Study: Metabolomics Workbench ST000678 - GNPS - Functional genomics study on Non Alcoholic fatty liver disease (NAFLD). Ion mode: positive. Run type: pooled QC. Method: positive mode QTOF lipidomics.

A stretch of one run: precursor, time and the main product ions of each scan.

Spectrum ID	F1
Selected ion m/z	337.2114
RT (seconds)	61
"m/z","интенсивность"
"58.8880","14"
"59.0624","560"
"131.0819","13"
"133.0616","35"
"157.0959","12"
"159.1156","38"
"169.0999","12"
"187.1103","35"
"214.1795","14"
"216.9501","17"
"254.1404","30"
"277.2055","12"
"279.0897","56"
"301.2126","12"
"302.1651","20"
"302.2113","18"
"305.2101","16"
"319.2602","15"
"337.2162","999"

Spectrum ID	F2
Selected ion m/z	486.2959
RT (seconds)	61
"m/z","интенсивность"
"59.0629","23"
"88.1136","246"
"235.0957","33"
"279.2303","35"
"383.1046","41"
"387.3582","33"
"397.3429","41"
"405.3662","114"
"415.3418","82"
"415.3634","107"
"419.2699","42"
"432.3465","43"
"433.3647","276"
"451.3551","76"
"451.3778","65"
"451.4006","23"
"468.3752","30"
"469.1893","81"
"469.2666","42"
"469.3457","30"
"469.3764","205"
"486.3028","999"

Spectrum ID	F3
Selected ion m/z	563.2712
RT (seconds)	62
"m/z","интенсивность"
"59.0625","67"
"335.1330","12"
"415.2149","7"
"462.2025","19"
"503.2682","11"
"503.3020","55"
"505.3205","15"
"522.2284","10"
"527.2244","10"
"528.4048","10"
"545.3395","8"
"546.2333","13"
"546.3585","8"
"561.5595","17"
"563.2739","999"

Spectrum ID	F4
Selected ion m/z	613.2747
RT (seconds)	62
"m/z","интенсивность"
"301.1401","156"
"335.1246","999"
"613.2800","208"

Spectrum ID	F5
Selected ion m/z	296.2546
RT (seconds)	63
"m/z","интенсивность"
"121.0291","33"
"149.0228","999"
"205.0858","181"
"279.1578","247"
"296.2567","114"

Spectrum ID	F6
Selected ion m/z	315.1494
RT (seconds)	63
"m/z","интенсивность"
"59.0624","54"
"91.0545","734"
"92.0579","608"
"93.0631","212"
"149.0228","514"
"149.0574","119"
"150.0254","658"
"151.0274","625"
"194.9617","62"
"205.0835","158"
"206.0885","322"
"207.0908","283"
"234.2269","53"
"234.2400","57"
"241.0712","58"
"262.2339","71"
"280.2350","164"
"297.1467","43"
"297.2420","115"
"298.2084","43"
"298.2476","271"
"315.1505","999"

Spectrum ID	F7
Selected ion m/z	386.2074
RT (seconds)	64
"m/z","интенсивность"
"57.0717","31"
"74.0971","70"
"131.0845","29"
"145.0994","26"
"159.0805","106"
"159.1187","22"
"173.0940","29"
"173.1298","40"
"187.1092","39"
"201.1273","65"
"215.1424","302"
"219.1352","66"
"313.1196","999"
"319.2113","21"
"333.2782","32"
"351.2818","80"
"369.1820","302"
"369.2642","39"
"369.3014","46"
"386.2104","527"

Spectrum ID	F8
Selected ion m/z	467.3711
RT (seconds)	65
"m/z","интенсивность"
"71.0607","44"
"275.2620","47"
"291.2216","73"
"303.2276","50"
"311.2587","50"
"333.2788","65"
"335.2813","52"
"387.3235","127"
"389.3260","69"
"389.3472","120"
"399.2443","71"
"403.3445","151"
"403.3615","98"
"403.3792","57"
"407.1446","65"
"407.2003","43"
"407.2324","43"
"413.3405","559"
"431.3533","999"
"432.3116","111"
"449.3520","480"
"467.3738","726"

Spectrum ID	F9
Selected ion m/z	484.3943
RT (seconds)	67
"m/z","интенсивность"
"88.1132","62"
"89.0595","35"
"133.0852","50"
"177.1136","41"
"229.2138","24"
"265.2142","31"
"273.2491","31"
"277.2143","24"
"305.2499","25"
"315.2674","24"
"317.2429","27"
"327.2022","135"
"385.3477","24"
"389.3417","80"
"395.3313","35"
"403.3552","376"
"413.3397","336"
"421.3643","47"
"431.3513","642"
"449.3596","484"
"467.3687","999"

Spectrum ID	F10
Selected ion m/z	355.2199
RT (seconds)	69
"m/z","интенсивность"
"57.0739","228"
"59.0620","259"
"88.1143","374"
"89.1179","134"
"98.9891","121"
"119.0832","173"
"143.0125","170"
"149.0257","161"
"165.0683","118"
"175.0192","108"
"181.0928","247"
"187.0055","111"
"199.0727","999"
"225.1555","122"
"253.1709","97"
"255.1348","569"
"255.1551","211"
"279.1582","153"
"295.1837","105"
"299.1632","475"
"337.2741","150"
"338.2816","225"

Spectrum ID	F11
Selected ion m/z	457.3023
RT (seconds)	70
"m/z","интенсивность"
"59.0635","175"
"88.1137","10"
"119.0843","8"
"161.1306","45"
"199.0808","16"
"309.2458","10"
"337.2102","63"
"356.2867","5"
"370.3373","5"
"386.3247","21"
"397.2410","8"
"399.2483","87"
"404.3347","6"
"422.3295","38"
"423.2409","17"
"439.2346","9"
"439.3432","27"
"439.3705","9"
"440.2733","19"
"440.3357","9"
"440.3584","27"
"457.3025","999"

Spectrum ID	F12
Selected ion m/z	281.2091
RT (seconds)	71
"m/z","интенсивность"
"57.0711","24"
"58.0774","24"
"121.0297","28"
"122.0313","24"
"123.0350","29"
"123.1153","41"
"137.1332","21"
"149.0231","536"
"150.0255","877"
"151.0276","999"
"205.0858","56"
"206.0864","74"
"207.0908","172"
"222.1345","20"
"245.2270","37"
"249.1822","27"
"263.2055","24"
"263.2321","36"
"281.2123","129"

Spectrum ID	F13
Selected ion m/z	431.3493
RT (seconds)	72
"m/z","интенсивность"
"59.0630","804"
"253.2007","223"
"322.2407","232"
"334.2986","444"
"346.2868","241"
"351.3389","546"
"360.3001","368"
"364.3032","782"
"367.2986","496"
"371.2362","249"
"382.2571","253"
"387.2571","531"
"396.3170","580"
"413.2336","263"
"413.2851","658"
"413.3130","789"
"413.3415","471"
"414.2047","329"
"414.2267","999"
"414.2829","461"
"414.3294","263"
"415.2308","462"

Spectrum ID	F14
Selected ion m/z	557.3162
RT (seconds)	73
"m/z","интенсивность"
"59.0610","51"
"279.1907","28"
"296.2220","17"
"346.2816","18"
"348.3004","17"
"371.2221","42"
"372.2349","27"
"380.2954","22"
"458.3978","42"
"468.3949","28"
"486.3762","16"
"486.4026","46"
"497.1672","28"
"498.2228","17"
"503.4029","25"
"504.4165","62"
"504.4418","30"
"521.4238","36"
"522.4211","315"
"540.3728","65"
"540.4254","164"
"557.3226","999"

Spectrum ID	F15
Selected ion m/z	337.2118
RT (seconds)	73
"m/z","интенсивность"
"59.0624","945"
"59.0834","28"
"133.0631","96"
"187.1078","43"
"216.9542","33"
"279.0965","74"
"291.2373","22"
"319.1795","23"
"319.2404","45"
"319.2563","28"
"337.2165","999"

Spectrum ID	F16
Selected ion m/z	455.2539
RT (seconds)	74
"m/z","интенсивность"
"59.0617","409"
"119.0846","13"
"157.1228","11"
"177.1414","12"
"284.1858","15"
"335.1443","27"
"377.3058","23"
"391.3464","38"
"395.1850","23"
"401.3435","17"
"419.3522","62"
"437.3173","37"
"437.3700","28"
"455.2524","999"

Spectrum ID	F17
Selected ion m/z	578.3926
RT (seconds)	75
"m/z","интенсивность"
"184.0730","131"
"502.3292","61"
"520.3397","999"
"578.3940","160"

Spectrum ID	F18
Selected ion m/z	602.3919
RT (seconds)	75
"m/z","интенсивность"
"184.0727","113"
"526.3284","57"
"544.3391","999"
"602.3877","243"

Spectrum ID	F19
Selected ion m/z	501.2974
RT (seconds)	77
"m/z","интенсивность"
"59.0632","187"
"119.0842","6"
"120.9707","6"
"133.1007","20"
"195.0004","8"
"213.1195","17"
"419.1969","68"
"430.3589","12"
"430.3779","6"
"442.2499","18"
"448.3466","6"
"458.2555","12"
"466.3566","56"
"501.2923","999"

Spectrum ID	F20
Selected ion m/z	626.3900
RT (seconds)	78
"m/z","интенсивность"
"104.1078","23"
"184.0710","79"
"550.3235","34"
"566.3136","28"
"568.3357","999"
"626.3903","154"

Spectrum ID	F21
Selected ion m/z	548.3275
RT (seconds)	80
"m/z","интенсивность"
"86.0982","20"
"104.1067","20"
"124.9990","32"
"184.0729","999"
"185.0750","35"
"186.0758","63"
"269.2151","35"
"270.2134","41"
"475.1270","34"
"487.2157","70"
"487.2383","47"
"489.2338","42"
"505.2307","476"
"513.3810","42"
"520.3320","21"
"530.3555","35"
"531.3866","31"

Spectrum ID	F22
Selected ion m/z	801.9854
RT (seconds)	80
"m/z","интенсивность"
"104.1067","27"
"483.2519","242"
"518.3294","49"
"520.3463","66"
"542.3224","999"
"543.3226","26"
"566.3204","61"
"801.9890","287"

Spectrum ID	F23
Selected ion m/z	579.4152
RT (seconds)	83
"m/z","интенсивность"
"184.0733","80"
"301.1404","35"
"503.3321","55"
"520.3384","123"
"521.3432","999"

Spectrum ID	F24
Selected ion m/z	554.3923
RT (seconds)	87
"m/z","интенсивность"
"184.0728","303"
"478.3281","46"
"496.3387","999"
"554.3887","184"

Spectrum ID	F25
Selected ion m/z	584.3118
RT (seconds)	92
"m/z","интенсивность"
"104.1053","35"
"184.0730","53"
"185.0729","32"
"421.2318","86"
"479.3283","13"
"496.3231","44"
"496.3491","85"
"497.3447","519"
"502.3570","23"
"518.3276","33"
"524.3253","32"
"525.2350","168"
"525.2669","13"
"531.4234","13"
"549.4568","39"
"567.4449","21"
"584.3102","999"

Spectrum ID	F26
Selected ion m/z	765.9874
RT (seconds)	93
"m/z","интенсивность"
"459.2483","251"
"518.3218","999"
"765.9897","278"

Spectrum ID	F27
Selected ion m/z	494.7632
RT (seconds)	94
"m/z","интенсивность"
"124.9996","255"
"184.0673","465"
"184.0760","207"
"434.3783","476"
"458.3857","652"
"476.3494","166"
"476.3830","332"
"476.3933","498"
"477.3773","333"
"478.2982","500"
"478.3168","500"
"478.3353","999"

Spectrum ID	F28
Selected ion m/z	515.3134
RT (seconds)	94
"m/z","интенсивность"
"86.0983","9"
"104.1073","70"
"162.9466","16"
"184.0736","9"
"240.0995","15"
"260.9170","5"
"295.1938","7"
"313.2753","29"
"316.9571","7"
"329.2060","6"
"346.0128","5"
"375.1673","5"
"419.1843","10"
"419.2510","8"
"431.1864","22"
"431.2084","5"
"475.2159","7"
"476.7789","12"
"478.2641","20"
"478.3302","107"
"485.7787","56"
"515.3140","999"

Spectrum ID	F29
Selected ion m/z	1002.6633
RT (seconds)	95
"m/z","интенсивность"
"184.0746","7"
"459.2440","8"
"478.3379","8"
"496.3409","89"
"510.3560","13"
"518.3220","63"
"534.2936","33"
"755.0059","11"
"991.6726","350"
"992.6650","21"
"1002.6581","999"

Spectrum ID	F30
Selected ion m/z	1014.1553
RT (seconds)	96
"m/z","интенсивность"
"104.1071","24"
"459.2479","277"
"460.2551","66"
"518.3220","999"
"519.3248","426"
"1014.1580","899"
